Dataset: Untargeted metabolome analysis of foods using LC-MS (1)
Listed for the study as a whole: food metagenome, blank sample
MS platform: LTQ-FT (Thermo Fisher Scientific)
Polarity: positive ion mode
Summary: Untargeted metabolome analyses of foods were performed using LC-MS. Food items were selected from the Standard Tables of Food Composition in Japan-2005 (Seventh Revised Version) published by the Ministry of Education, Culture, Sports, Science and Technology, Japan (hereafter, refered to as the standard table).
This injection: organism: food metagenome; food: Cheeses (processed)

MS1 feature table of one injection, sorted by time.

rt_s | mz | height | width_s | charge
2494 | 606.345 | 5.6e5 | 15 | -
2494 | 772.868 | 2.6e5 | 9 | 2
2494 | 606.631 | 2.5e5 | 9 | -
2496 | 899.966 | 8.5e5 | 10 | 2
2496 | 670.855 | 6.9e5 | 12 | 2
2496 | 606.201 | 3.6e5 | 12 | -
2497 | 848.480 | 1.3e6 | 10 | -
2497 | 707.068 | 1.2e6 | 12 | 3
2497 | 618.336 | 1.2e6 | 10 | -
2497 | 707.569 | 1.1e6 | 10 | -
2497 | 848.681 | 1.0e6 | 13 | -
2497 | 848.281 | 9.9e5 | 13 | 1
2497 | 530.298 | 9.7e5 | 18 | 1
2497 | 706.901 | 5.5e5 | 12 | 1
2497 | 884.958 | 4.7e5 | 10 | 2
2497 | 606.489 | 3.6e5 | 12 | -
2497 | 848.080 | 3.6e5 | 15 | 1
2497 | 634.685 | 3.4e5 | 10 | 3
2499 | 617.735 | 1.2e6 | 12 | 1
2499 | 771.917 | 9.7e5 | 10 | 1
2499 | 772.669 | 8.4e5 | 10 | -
2499 | 848.882 | 6.0e5 | 10 | -
2499 | 652.336 | 5.1e5 | 15 | 1
2499 | 618.537 | 4.3e5 | 13 | -
2499 | 1060.101 | 3.9e5 | 10 | 2
2500 | 812.454 | 3.8e5 | 19 | 1
2500 | 877.580 | 3.5e5 | 22 | 1
2500 | 1060.351 | 3.2e5 | 16 | -
2500 | 459.261 | 2.6e5 | 22 | -
2502 | 917.487 | 3.1e5 | 19 | 1
2504 | 731.384 | 1.1e6 | 11 | 1
2504 | 440.296 | 6.4e5 | 26 | -
2504 | 397.236 | 3.3e5 | 11 | 2
2504 | 575.305 | 2.4e5 | 14 | -
2506 | 1129.561 | 1.0e6 | 11 | 1
2506 | 565.283 | 8.2e5 | 10 | 2
2506 | 1092.545 | 5.4e5 | 11 | 1
2506 | 690.490 | 2.9e5 | 29 | -
2506 | 510.760 | 2.5e5 | 9 | 2
2506 | 900.522 | 2.4e5 | 10 | 2
2506 | 587.748 | 2.3e5 | 14 | -
2506 | 587.948 | 2.2e5 | 9 | -
2507 | 1008.480 | 2.7e5 | 13 | 1
2509 | 869.478 | 1.1e6 | 11 | 3
2510 | 592.358 | 4.4e5 | 9 | -
2510 | 741.417 | 3.1e5 | 13 | 1
2510 | 592.107 | 2.8e5 | 10 | 2
2510 | 789.142 | 2.6e5 | 10 | 3
2513 | 855.450 | 3.2e5 | 13 | 1
2513 | 769.448 | 2.9e5 | 13 | 1
2514 | 714.372 | 2.4e5 | 11 | 2
2516 | 882.006 | 8.2e5 | 11 | 2
2517 | 965.481 | 4.3e5 | 32 | 1
2517 | 862.006 | 3.8e5 | 18 | -
2519 | 987.538 | 9.6e5 | 8 | 2
2519 | 553.336 | 6.9e5 | 45 | -
2519 | 1193.723 | 3.8e5 | 15 | 1
2519 | 917.525 | 3.6e5 | 13 | 2
2519 | 151.090 | 2.2e5 | 7 | -
2521 | 1022.487 | 7.0e5 | 17 | 1
2521 | 690.512 | 4.4e5 | 10 | -
2521 | 610.287 | 4.3e5 | 12 | 2
2521 | 613.792 | 4.2e5 | 10 | -
2521 | 379.222 | 3.6e5 | 14 | -
2521 | 789.157 | 3.4e5 | 17 | -
2521 | 552.413 | 3.1e5 | 9 | -
2521 | 1380.982 | 2.7e5 | 16 | -
2521 | 1237.718 | 2.6e5 | 13 | 2
2521 | 923.016 | 2.6e5 | 12 | 2
2521 | 424.937 | 2.3e5 | 11 | -
2523 | 1090.600 | 1.4e6 | 12 | 1
2523 | 1006.910 | 3.7e5 | 7 | 3
2523 | 503.259 | 3.6e5 | 12 | -
2523 | 668.887 | 3.1e5 | 11 | 2
2523 | 496.284 | 2.8e5 | 11 | 2
2523 | 924.981 | 2.7e5 | 13 | 2
2523 | 1258.722 | 2.6e5 | 9 | 1
2523 | 292.175 | 2.4e5 | 14 | -
2523 | 1259.056 | 2.4e5 | 9 | -
2525 | 755.456 | 1.3e6 | 13 | 1
2525 | 582.342 | 5.7e5 | 15 | 1
2525 | 690.523 | 3.9e5 | 12 | -
2525 | 613.801 | 3.7e5 | 12 | -
2525 | 532.631 | 3.5e5 | 12 | -
2525 | 586.287 | 3.5e5 | 24 | 2
2525 | 151.091 | 2.7e5 | 8 | -
2525 | 755.488 | 2.6e5 | 13 | 1
2525 | 755.475 | 2.4e5 | 13 | 1
2526 | 869.236 | 1.2e6 | 10 | 2
2526 | 869.487 | 9.2e5 | 12 | -
2526 | 531.962 | 7.9e5 | 12 | 3
2526 | 868.986 | 5.2e5 | 12 | 1
2526 | 797.441 | 2.4e5 | 10 | 2
2528 | 613.773 | 2.7e5 | 21 | -
2531 | 887.003 | 7.2e5 | 10 | 2
2531 | 1072.609 | 2.7e5 | 14 | 1
2531 | 751.742 | 2.4e5 | 9 | 3
2531 | 509.763 | 2.3e5 | 12 | 2
2533 | 510.278 | 2.7e5 | 12 | -
2533 | 564.310 | 2.6e5 | 10 | -
2534 | 318.181 | 7.1e5 | 17 | 1
2534 | 442.783 | 6.7e5 | 12 | 2
2534 | 884.560 | 2.7e5 | 12 | 1
2534 | 849.077 | 2.6e5 | 9 | -
2535 | 659.342 | 1.0e6 | 15 | 1
2535 | 679.696 | 4.8e5 | 12 | 3
2535 | 1036.048 | 3.0e5 | 12 | -
2535 | 1035.797 | 2.7e5 | 7 | 2
2535 | 755.378 | 2.3e5 | 7 | -
2537 | 1136.530 | 5.9e5 | 15 | 1
2537 | 568.767 | 4.7e5 | 13 | 2
2537 | 1141.092 | 2.6e5 | 20 | -
2537 | 511.293 | 2.3e5 | 13 | -
2538 | 616.874 | 3.5e5 | 12 | 2
2538 | 411.584 | 3.2e5 | 12 | 3
2538 | 1283.670 | 2.4e5 | 11 | 1
2540 | 632.858 | 1.1e6 | 13 | 1
2540 | 562.296 | 9.0e5 | 12 | 2
2540 | 732.050 | 8.1e5 | 11 | 3
2540 | 545.802 | 2.4e5 | 8 | -
2541 | 1141.593 | 4.8e5 | 17 | 2
2541 | 743.083 | 3.0e5 | 11 | 3
2541 | 743.584 | 2.6e5 | 6 | -
2543 | 633.601 | 2.3e5 | 6 | -
2545 | 683.381 | 6.4e5 | 11 | 2
2545 | 801.898 | 3.0e5 | 12 | 2
2548 | 625.303 | 5.4e5 | 11 | 1
2549 | 408.238 | 2.3e5 | 9 | -
2551 | 916.418 | 4.7e5 | 21 | 1
2554 | 1116.307 | 6.2e5 | 11 | -
2554 | 1227.404 | 2.9e5 | 6 | 3
2554 | 1227.137 | 2.8e5 | 29 | -
2554 | 640.350 | 2.3e5 | 12 | 2
2555 | 1116.122 | 8.5e5 | 13 | -
2555 | 1116.034 | 7.2e5 | 18 | -
2555 | 1227.338 | 6.6e5 | 21 | 2
2555 | 1227.238 | 6.4e5 | 18 | 2
2555 | 1363.263 | 3.0e5 | 16 | -
2555 | 925.540 | 2.5e5 | 11 | 1
2555 | 1022.946 | 2.3e5 | 16 | 3
2557 | 1363.595 | 1.2e6 | 21 | 3
2557 | 408.239 | 1.0e6 | 13 | -
2557 | 1227.537 | 8.4e5 | 19 | -
2557 | 1363.484 | 7.8e5 | 21 | 3
2557 | 998.025 | 6.9e5 | 11 | 2
2557 | 1227.438 | 6.9e5 | 24 | -
2557 | 1115.942 | 6.8e5 | 18 | -
2557 | 1363.374 | 4.8e5 | 21 | 3
2557 | 1115.669 | 3.2e5 | 13 | 1
2557 | 1116.397 | 3.2e5 | 19 | -
2557 | 1116.487 | 3.1e5 | 10 | -
2557 | 1023.030 | 3.0e5 | 16 | -
2557 | 763.680 | 2.7e5 | 11 | 2
2557 | 690.528 | 2.6e5 | 16 | -
2559 | 704.704 | 1.4e6 | 13 | 3
2559 | 1116.215 | 7.4e5 | 11 | -
2559 | 613.326 | 5.3e5 | 13 | 2
2559 | 1115.760 | 3.5e5 | 16 | -
2559 | 763.930 | 2.4e5 | 13 | -
2559 | 815.409 | 2.2e5 | 14 | -
2560 | 1227.638 | 7.6e5 | 23 | -
2560 | 1115.852 | 7.4e5 | 11 | -
2560 | 942.519 | 4.5e5 | 13 | 1
2560 | 1227.937 | 3.5e5 | 26 | -
2560 | 724.354 | 3.0e5 | 16 | 1
2560 | 945.189 | 2.4e5 | 10 | 3
2562 | 778.420 | 6.3e5 | 13 | 2
2562 | 814.408 | 2.5e5 | 19 | -
2562 | 613.789 | 2.4e5 | 24 | -
2564 | 672.234 | 9.4e5 | 18 | -
2564 | 784.439 | 3.7e5 | 8 | -
2564 | 588.206 | 3.3e5 | 15 | -
2564 | 532.049 | 2.5e5 | 12 | -
2565 | 940.728 | 7.4e5 | 15 | -
2565 | 939.726 | 5.7e5 | 15 | -
2565 | 797.480 | 3.3e5 | 15 | 1
2565 | 672.377 | 3.0e5 | 20 | -
2567 | 783.271 | 1.3e6 | 13 | 1
2567 | 752.926 | 5.8e5 | 17 | 2
2567 | 947.469 | 2.3e5 | 13 | 3
2569 | 672.235 | 8.2e5 | 13 | -
2569 | 671.518 | 6.3e5 | 13 | 1
2569 | 656.335 | 4.6e5 | 10 | 2
2569 | 734.291 | 3.3e5 | 27 | -
2569 | 1228.037 | 3.2e5 | 26 | -
2569 | 636.562 | 2.8e5 | 12 | -
2569 | 1174.658 | 2.8e5 | 13 | 2
2569 | 587.831 | 2.7e5 | 12 | 2
2570 | 704.401 | 6.0e5 | 12 | 1
2570 | 839.917 | 5.9e5 | 12 | 2
2570 | 690.503 | 4.0e5 | 28 | -
2570 | 552.405 | 2.6e5 | 26 | -
2570 | 588.081 | 2.5e5 | 12 | -
2570 | 424.928 | 2.3e5 | 16 | -
2570 | 394.577 | 2.3e5 | 21 | -
2570 | 574.311 | 2.2e5 | 12 | 2
2574 | 650.704 | 1.1e6 | 12 | 3
2574 | 975.433 | 6.6e5 | 12 | 2
2574 | 780.823 | 5.1e5 | 8 | -
2574 | 843.093 | 5.0e5 | 37 | -
